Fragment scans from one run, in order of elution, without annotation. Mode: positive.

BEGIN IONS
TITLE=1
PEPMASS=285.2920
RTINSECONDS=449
79.971 26
91.909 21
101.064 21
106.147 22
127.105 19
130.940 29
134.112 19
144.081 24
146.060 19
147.070 19
168.067 21
175.063 85
176.068 30
176.145 26
180.117 22
185.080 20
186.056 100
187.060 28
188.067 21
189.073 40
198.987 27
201.084 28
202.084 36
215.012 20
218.897 22
228.169 22
247.239 24
267.272 20
END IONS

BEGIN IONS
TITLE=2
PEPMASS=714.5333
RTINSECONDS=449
95.082 6
109.098 6
121.097 7
165.157 6
247.247 7
267.266 6
280.260 6
288.917 6
308.288 9
313.273 10
339.288 13
339.327 7
361.893 7
392.719 6
430.911 6
458.848 6
528.222 6
575.499 24
576.509 10
577.519 100
578.519 25
579.537 7
666.048 6
666.741 6
683.386 7
711.409 12
711.443 9
712.426 8
END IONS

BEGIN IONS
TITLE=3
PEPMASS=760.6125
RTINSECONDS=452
110.115 8
166.063 9
184.073 100
185.066 8
196.004 8
221.161 12
288.921 10
301.206 12
323.986 13
441.244 12
450.752 9
492.918 8
494.567 11
497.833 11
503.826 12
541.167 8
563.484 9
567.112 9
575.525 9
580.988 8
589.518 8
600.042 8
647.817 14
681.540 8
689.835 8
701.632 9
757.539 14
758.570 22
END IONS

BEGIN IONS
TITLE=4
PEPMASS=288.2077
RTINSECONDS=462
63.078 19
75.938 19
145.019 19
146.065 22
146.117 22
147.068 31
151.918 16
160.141 22
165.037 18
169.976 18
175.062 94
176.066 17
177.068 35
178.875 23
186.054 32
188.071 29
189.076 23
202.085 20
218.116 18
221.040 18
223.187 20
250.145 17
251.279 16
253.184 18
267.152 18
282.234 24
286.183 100
286.320 31
END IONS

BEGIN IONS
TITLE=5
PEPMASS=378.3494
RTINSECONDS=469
136.930 100
166.084 57
171.070 64
204.205 71
275.199 46
283.117 58
295.027 50
295.184 47
302.915 57
309.107 67
313.209 47
339.228 63
367.810 57
371.870 47
374.660 67
376.326 59
END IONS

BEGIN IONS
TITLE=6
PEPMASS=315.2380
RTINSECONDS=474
113.992 30
132.042 35
133.073 35
138.849 40
147.058 42
158.930 57
174.054 37
175.064 46
186.061 38
203.838 37
214.088 34
215.894 51
230.894 47
233.827 35
240.241 31
245.259 39
296.265 33
296.330 66
297.340 42
299.293 38
311.921 37
313.171 28
313.203 100
313.358 75
END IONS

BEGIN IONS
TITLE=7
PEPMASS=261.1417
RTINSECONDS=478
59.078 59
130.065 50
146.063 42
159.072 38
173.097 51
175.067 100
183.066 36
188.071 50
197.159 52
201.106 36
228.106 58
231.054 36
240.941 38
247.996 36
254.782 40
259.081 39
259.225 33
END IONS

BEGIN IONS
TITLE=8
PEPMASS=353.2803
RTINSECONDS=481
103.052 32
107.113 22
113.133 29
132.168 24
139.149 22
149.021 22
160.132 54
190.918 24
193.021 23
213.184 27
218.183 29
221.229 22
227.199 28
284.941 25
285.186 32
287.155 34
298.110 31
308.142 24
313.896 23
323.375 25
327.873 23
331.301 25
332.969 23
338.344 100
338.664 25
350.348 22
351.191 24
351.274 52
END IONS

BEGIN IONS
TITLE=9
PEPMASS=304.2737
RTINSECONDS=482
89.104 48
172.096 73
176.068 58
177.089 77
183.842 65
186.814 61
200.988 55
222.830 45
227.193 58
233.088 61
242.129 58
272.791 47
277.120 78
285.176 47
290.801 69
301.138 68
302.084 53
302.128 79
302.169 100
302.204 58
302.250 48
END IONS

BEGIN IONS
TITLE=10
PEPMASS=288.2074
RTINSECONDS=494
76.048 16
116.114 14
116.133 18
140.105 23
144.103 11
147.071 11
158.057 11
158.128 18
162.055 13
162.971 12
173.082 13
175.060 47
176.068 13
177.076 14
186.055 64
187.062 14
188.069 14
189.078 25
198.898 15
202.082 11
207.256 12
228.843 12
229.027 13
249.852 11
257.096 13
285.287 13
286.181 100
286.283 12
END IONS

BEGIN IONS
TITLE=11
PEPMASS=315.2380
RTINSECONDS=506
77.007 49
133.970 67
142.975 100
160.075 46
177.052 53
182.897 61
189.082 72
200.864 51
202.976 52
219.210 51
226.999 55
229.044 48
243.291 52
243.900 47
249.179 54
251.881 45
253.007 52
272.016 48
272.952 53
274.084 58
291.120 52
297.331 43
312.197 67
313.132 49
313.162 46
313.207 96
313.271 54
313.365 58
END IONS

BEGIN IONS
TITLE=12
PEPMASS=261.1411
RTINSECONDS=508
69.963 22
124.952 25
142.959 22
158.115 23
162.053 24
174.982 27
175.064 100
176.067 47
180.949 26
188.067 26
188.818 29
191.097 35
200.114 27
202.087 31
202.129 29
203.231 27
207.261 23
219.027 25
239.991 22
242.113 24
250.078 22
256.264 32
257.061 23
257.104 28
259.089 31
END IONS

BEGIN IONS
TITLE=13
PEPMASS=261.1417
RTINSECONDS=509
130.070 20
134.013 21
139.989 23
158.065 19
174.054 19
175.061 100
176.068 23
188.042 20
191.083 29
215.149 26
234.073 19
238.812 29
259.079 38
259.117 41
END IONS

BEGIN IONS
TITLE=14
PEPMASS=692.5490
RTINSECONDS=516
95.087 6
109.103 3
110.109 4
111.117 3
151.149 3
159.138 3
221.228 6
237.219 5
239.233 4
281.055 3
282.250 3
282.279 7
283.279 5
313.271 5
393.255 3
437.286 3
455.272 3
487.895 3
521.453 4
523.454 3
545.922 4
549.484 37
550.491 11
551.010 3
551.501 100
552.504 40
553.511 7
690.508 9
END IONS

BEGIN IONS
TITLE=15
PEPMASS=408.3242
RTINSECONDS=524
45.056 10
100.077 10
122.060 10
127.938 9
135.002 10
137.085 9
162.948 10
178.126 9
182.918 9
192.958 11
217.942 10
220.170 16
221.176 47
222.180 9
236.160 20
246.120 11
249.166 13
250.177 100
251.180 15
266.171 22
270.982 11
271.977 12
321.200 14
362.305 21
370.762 11
375.261 15
376.249 9
406.297 17
END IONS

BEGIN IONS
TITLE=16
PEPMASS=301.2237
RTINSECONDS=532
84.068 21
112.118 19
121.939 14
128.053 14
138.137 20
142.172 18
152.153 14
155.071 24
163.154 16
169.157 17
185.885 17
188.078 15
190.855 14
196.182 14
231.081 16
232.135 14
239.243 15
240.242 34
247.161 16
247.827 14
257.247 61
258.250 100
258.290 19
276.272 18
278.878 19
284.165 20
299.107 16
299.153 15
END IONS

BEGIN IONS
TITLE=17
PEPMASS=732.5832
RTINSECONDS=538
65.083 9
117.883 9
125.000 11
149.011 9
158.940 9
162.045 8
184.073 100
185.075 19
185.993 14
288.924 8
299.197 9
301.214 7
341.203 9
351.989 8
415.224 8
473.869 8
489.875 9
499.296 9
506.846 9
563.495 12
589.525 11
591.524 17
593.520 8
611.098 12
655.533 10
686.282 10
728.465 8
730.542 9
END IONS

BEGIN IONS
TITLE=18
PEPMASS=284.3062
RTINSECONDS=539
81.087 48
109.101 71
131.072 60
146.058 46
159.068 58
173.077 45
175.061 53
186.053 100
187.059 89
188.066 51
195.167 63
244.170 45
263.865 58
282.146 39
END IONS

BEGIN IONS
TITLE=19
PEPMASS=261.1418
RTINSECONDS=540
46.013 45
58.974 41
71.983 43
102.071 56
140.031 44
146.060 57
147.069 41
148.073 40
175.064 100
185.064 55
188.069 46
195.139 49
217.144 50
258.150 51
259.074 41
259.113 41
END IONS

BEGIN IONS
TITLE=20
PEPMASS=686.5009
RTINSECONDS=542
95.083 6
97.098 6
109.103 6
135.119 6
137.136 6
151.149 6
164.005 6
239.243 6
243.949 7
250.280 7
255.258 6
311.263 7
326.962 6
330.910 6
389.221 6
409.791 7
475.204 6
490.333 5
541.029 6
545.453 6
549.487 100
550.492 11
608.862 6
619.309 7
683.429 18
683.958 8
684.440 22
684.514 5
END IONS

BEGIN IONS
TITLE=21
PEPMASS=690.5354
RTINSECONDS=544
95.090 3
109.101 7
135.118 7
137.131 4
150.099 3
179.131 3
237.215 4
239.239 5
271.081 4
282.281 5
313.275 8
378.746 3
398.211 3
414.501 3
424.317 3
521.450 4
529.815 3
549.487 100
550.491 45
551.502 97
552.504 40
553.514 6
687.460 6
688.418 4
END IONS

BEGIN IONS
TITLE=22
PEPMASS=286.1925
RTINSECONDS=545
52.947 34
53.070 43
102.061 34
110.111 38
144.103 40
146.056 56
147.067 60
167.147 38
173.156 35
175.066 87
176.068 70
186.054 100
186.124 38
187.058 32
188.070 65
188.102 43
189.077 34
196.171 41
200.050 38
202.092 45
207.178 35
213.053 35
247.238 38
253.751 38
268.295 40
269.260 43
274.298 38
284.293 35
END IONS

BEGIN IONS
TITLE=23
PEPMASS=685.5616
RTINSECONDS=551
137.018 9
150.978 11
167.107 10
234.153 9
237.218 9
250.819 9
254.246 16
280.261 9
285.059 8
311.248 9
313.273 10
327.226 100
328.231 17
360.850 9
381.304 9
411.276 11
419.218 12
438.096 11
495.436 9
523.482 10
543.887 13
549.485 87
550.507 11
591.401 11
617.515 10
650.806 9
682.560 10
683.430 41
END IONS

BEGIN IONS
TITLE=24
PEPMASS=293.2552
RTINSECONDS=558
90.011 8
99.078 6
103.093 8
140.135 7
142.126 14
143.121 7
157.801 7
158.118 8
158.962 6
159.113 6
160.133 100
161.136 18
161.964 6
164.864 8
226.952 8
272.752 6
273.215 18
291.140 5
291.243 6
END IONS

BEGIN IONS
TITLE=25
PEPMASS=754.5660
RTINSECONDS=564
146.982 26
173.082 11
177.126 7
184.073 100
184.105 10
185.086 10
239.238 10
363.155 9
435.194 9
439.379 8
522.341 8
555.420 7
565.330 7
591.531 7
684.456 5
708.810 7
709.394 8
711.367 14
735.375 8
751.045 7
751.484 6
END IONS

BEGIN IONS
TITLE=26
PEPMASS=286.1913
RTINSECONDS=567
143.061 26
146.064 31
162.055 21
174.070 19
175.061 100
176.079 21
183.072 19
186.057 41
188.071 24
189.078 30
189.097 27
200.070 22
214.082 19
226.169 23
238.926 22
240.229 24
249.290 19
284.327 19
END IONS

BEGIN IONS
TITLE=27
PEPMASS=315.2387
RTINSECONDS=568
142.094 48
153.080 46
155.041 51
164.863 37
167.142 64
175.061 80
186.887 54
187.061 51
220.171 54
232.044 56
252.795 49
296.335 100
297.152 63
299.166 63
309.912 59
313.214 61
313.283 54
313.360 98
END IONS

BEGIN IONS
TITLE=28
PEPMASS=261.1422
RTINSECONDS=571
114.058 32
128.155 32
129.984 34
131.004 35
136.053 31
146.061 29
147.072 34
149.892 40
153.080 37
157.009 40
165.961 37
175.064 100
176.067 65
177.086 29
187.059 34
188.078 43
189.058 28
197.992 28
200.109 28
213.256 31
226.136 35
241.003 35
244.198 28
249.896 28
252.014 40
256.886 38
259.112 92
259.158 32
END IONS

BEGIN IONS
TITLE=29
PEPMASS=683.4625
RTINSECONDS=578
147.075 59
158.965 52
175.130 72
211.202 58
218.916 55
226.945 100
244.121 70
260.952 61
285.005 61
301.163 63
304.906 75
319.189 56
343.995 55
361.096 62
460.787 58
613.342 76
613.433 56
622.484 58
625.506 49
634.966 56
680.422 66
680.513 35
681.443 52
681.559 49
END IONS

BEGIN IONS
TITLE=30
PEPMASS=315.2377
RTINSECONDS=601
114.113 48
131.070 35
172.070 37
174.052 34
188.067 33
191.187 46
192.118 33
202.089 46
232.208 28
245.241 36
250.311 36
277.799 36
283.170 29
286.225 31
294.934 33
296.328 53
299.156 37
299.269 29
313.207 100
313.235 38
313.346 58
END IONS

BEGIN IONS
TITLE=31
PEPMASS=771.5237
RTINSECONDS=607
97.098 31
128.960 36
158.961 33
184.072 28
195.003 93
226.951 89
265.241 30
270.977 29
286.950 28
313.287 36
348.025 32
362.926 67
386.241 32
389.061 29
464.908 33
489.150 31
498.909 45
502.136 31
523.268 28
566.886 29
576.499 39
577.510 46
603.563 31
634.324 31
701.407 36
734.506 30
769.500 100
769.581 32
END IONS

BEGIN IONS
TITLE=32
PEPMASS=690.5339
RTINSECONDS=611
123.117 7
135.126 7
137.134 7
179.179 6
199.117 6
217.047 7
226.949 8
240.241 7
254.252 6
265.980 6
280.268 9
282.277 11
311.266 6
312.272 7
313.269 7
340.256 7
384.109 6
415.126 6
418.281 7
434.272 8
524.083 6
549.487 100
550.488 26
551.502 36
552.500 11
560.509 6
614.537 7
686.590 6
END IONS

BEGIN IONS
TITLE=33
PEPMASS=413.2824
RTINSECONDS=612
123.120 52
177.126 72
204.786 57
245.066 71
259.963 57
271.925 51
277.909 49
287.810 49
288.080 79
301.144 100
343.659 80
345.979 49
370.395 57
371.169 43
371.230 71
373.334 75
373.699 52
374.088 73
376.184 55
391.077 60
411.235 48
411.309 36
411.340 63
END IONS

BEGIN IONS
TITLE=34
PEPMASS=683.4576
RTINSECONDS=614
90.977 76
112.118 68
120.990 64
135.006 48
274.134 48
303.837 95
355.837 64
400.939 56
414.951 52
455.387 51
545.449 52
555.265 49
564.752 55
583.323 55
589.625 64
613.336 51
613.886 53
614.354 49
619.395 61
644.431 55
645.699 53
647.424 49
663.479 51
669.412 53
679.456 52
679.516 80
681.427 100
681.494 84
END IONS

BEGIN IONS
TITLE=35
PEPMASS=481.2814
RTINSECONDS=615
128.020 86
155.143 78
158.965 71
206.112 64
221.049 63
226.121 69
226.960 85
281.933 66
307.182 61
316.871 66
321.200 75
381.026 59
387.183 61
404.841 85
411.731 69
413.266 63
414.267 73
415.020 61
447.284 78
455.947 100
475.475 71
478.284 81
479.216 68
479.244 71
479.290 51
479.468 76
479.765 61
END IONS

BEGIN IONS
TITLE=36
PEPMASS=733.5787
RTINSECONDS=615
96.087 15
113.098 19
121.104 18
135.003 20
158.965 16
164.010 37
184.074 100
185.074 21
195.003 16
219.204 16
260.952 15
330.241 15
415.227 27
529.041 19
537.237 18
567.166 16
575.505 34
576.506 32
589.526 27
590.527 25
591.531 18
591.583 16
597.480 21
601.882 17
690.903 16
729.480 21
731.425 20
731.516 20
END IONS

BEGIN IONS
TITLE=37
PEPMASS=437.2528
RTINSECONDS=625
129.988 50
144.081 60
149.031 64
189.026 60
210.918 73
216.918 60
223.199 61
240.247 59
287.148 57
300.013 64
301.203 56
360.234 100
406.223 69
434.318 64
435.272 51
END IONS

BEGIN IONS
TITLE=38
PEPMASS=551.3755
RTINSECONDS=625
111.046 41
140.953 24
246.102 24
281.065 25
301.832 26
344.227 29
382.297 30
391.222 36
425.227 24
426.221 30
465.250 26
471.209 25
481.264 100
482.191 28
482.271 31
499.905 26
503.250 24
508.545 25
509.545 43
519.339 30
543.374 28
548.288 22
548.408 25
548.525 29
549.140 41
549.353 31
END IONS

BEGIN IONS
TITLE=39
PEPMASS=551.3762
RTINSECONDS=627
90.973 29
165.086 83
166.151 36
171.062 33
188.102 41
197.973 29
200.120 34
226.958 43
233.046 27
241.173 35
282.950 29
359.898 30
376.990 32
417.232 29
461.713 44
481.260 100
507.326 34
508.549 40
509.543 73
516.296 34
519.324 45
532.185 29
541.321 27
548.480 34
549.210 32
549.289 30
549.374 28
549.494 30
END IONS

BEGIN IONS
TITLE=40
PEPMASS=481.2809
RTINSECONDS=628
150.988 100
173.082 81
195.122 66
215.094 56
221.132 56
263.168 64
276.170 70
277.909 88
415.284 55
427.228 80
430.726 56
441.296 67
478.285 70
479.245 83
479.300 77
479.424 66
END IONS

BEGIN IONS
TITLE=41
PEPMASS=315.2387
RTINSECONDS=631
110.128 45
159.070 54
170.103 49
175.064 60
178.905 57
186.054 44
208.154 62
254.230 45
257.186 61
271.895 51
275.259 64
283.188 61
284.740 54
286.179 48
297.325 51
313.164 45
313.207 100
313.305 52
313.362 62
END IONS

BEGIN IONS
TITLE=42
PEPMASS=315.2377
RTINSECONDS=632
69.923 66
103.056 64
109.938 86
193.838 100
257.186 82
271.899 64
296.325 71
313.134 95
313.214 71
END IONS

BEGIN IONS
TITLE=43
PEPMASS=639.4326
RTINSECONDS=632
127.034 47
135.001 46
158.963 95
205.085 46
216.923 47
226.953 39
253.878 51
270.974 47
276.935 44
283.047 45
283.271 100
291.154 49
296.948 58
302.085 45
313.273 47
342.193 40
390.900 71
434.924 46
437.188 44
495.657 57
505.294 47
541.882 49
569.314 55
569.328 95
583.674 46
584.155 45
588.086 45
637.461 51
END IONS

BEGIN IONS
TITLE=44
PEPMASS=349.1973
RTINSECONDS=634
138.927 58
142.123 65
143.125 65
160.136 89
209.185 60
218.177 69
219.178 60
232.779 58
282.950 73
306.287 68
331.240 69
347.101 74
347.127 100
347.170 47
347.301 60
347.354 47
END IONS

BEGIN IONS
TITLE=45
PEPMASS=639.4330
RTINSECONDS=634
134.096 59
135.002 58
158.965 100
197.078 48
227.953 54
243.934 45
261.087 49
287.145 58
290.140 49
292.221 42
298.970 51
325.842 46
331.244 49
389.155 54
407.174 65
409.184 58
424.211 49
431.908 64
519.371 52
569.304 92
571.305 58
580.520 52
586.783 73
606.891 66
630.901 76
635.452 49
636.440 48
637.466 75
END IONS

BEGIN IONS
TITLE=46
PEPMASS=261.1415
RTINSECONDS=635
59.044 23
93.923 19
117.857 19
132.150 18
140.880 21
144.813 20
158.063 18
160.136 24
162.121 23
175.062 100
188.067 17
189.075 21
197.805 20
223.140 20
257.320 25
257.997 22
258.928 25
259.072 22
259.111 51
259.159 20
END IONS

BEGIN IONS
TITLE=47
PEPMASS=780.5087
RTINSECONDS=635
147.116 55
158.965 44
195.001 57
195.175 47
206.023 47
239.169 50
288.932 46
304.962 52
325.077 46
347.098 53
351.739 55
362.935 58
365.182 46
420.017 50
432.905 59
434.202 100
442.877 44
456.257 51
492.266 72
514.192 42
576.510 45
589.519 50
600.521 44
650.846 54
759.437 49
768.411 58
777.467 59
778.552 54
END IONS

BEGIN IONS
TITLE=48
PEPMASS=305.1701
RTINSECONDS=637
142.085 42
155.108 36
179.000 35
219.145 34
303.102 100
303.144 37
303.226 68
END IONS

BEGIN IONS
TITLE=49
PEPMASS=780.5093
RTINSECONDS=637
120.970 58
195.006 48
197.064 52
226.888 54
226.955 100
240.248 53
261.219 48
266.973 45
272.073 49
297.167 46
321.286 47
413.211 48
415.296 48
424.842 63
425.125 46
430.925 72
472.930 55
490.260 82
492.261 49
496.344 47
511.228 57
518.320 47
566.906 53
589.993 48
599.495 72
609.870 51
648.888 47
702.831 56
END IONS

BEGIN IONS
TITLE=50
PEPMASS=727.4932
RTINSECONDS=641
139.161 73
164.005 100
184.076 72
189.094 57
192.162 65
226.951 81
237.225 59
265.966 65
290.885 61
331.167 97
346.111 58
362.934 85
462.516 59
521.925 59
563.522 58
567.766 58
589.526 94
590.160 59
591.522 96
658.072 61
658.373 58
685.441 84
704.454 65
715.087 66
723.524 97
725.444 72
725.510 82
725.945 61
END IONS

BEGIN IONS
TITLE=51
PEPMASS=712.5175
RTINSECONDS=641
97.101 6
111.075 10
111.117 6
120.965 8
137.132 10
164.009 10
195.004 10
195.169 6
197.980 6
226.955 9
237.222 6
239.233 9
260.884 8
265.251 6
273.182 5
296.008 6
375.276 6
401.943 8
454.961 6
532.354 7
549.485 10
551.507 18
573.484 9
575.503 100
575.630 6
576.507 27
615.325 8
647.569 6
END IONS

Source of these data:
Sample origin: Pseudomonas
Acquired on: maXis
Preparation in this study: Bacterial cultures extracted with ethyl acetate or methanol; LC-MS on a maXis qTOF.
This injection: extract: methanol
Title: Pseudomonas Isolates HumanLung CF
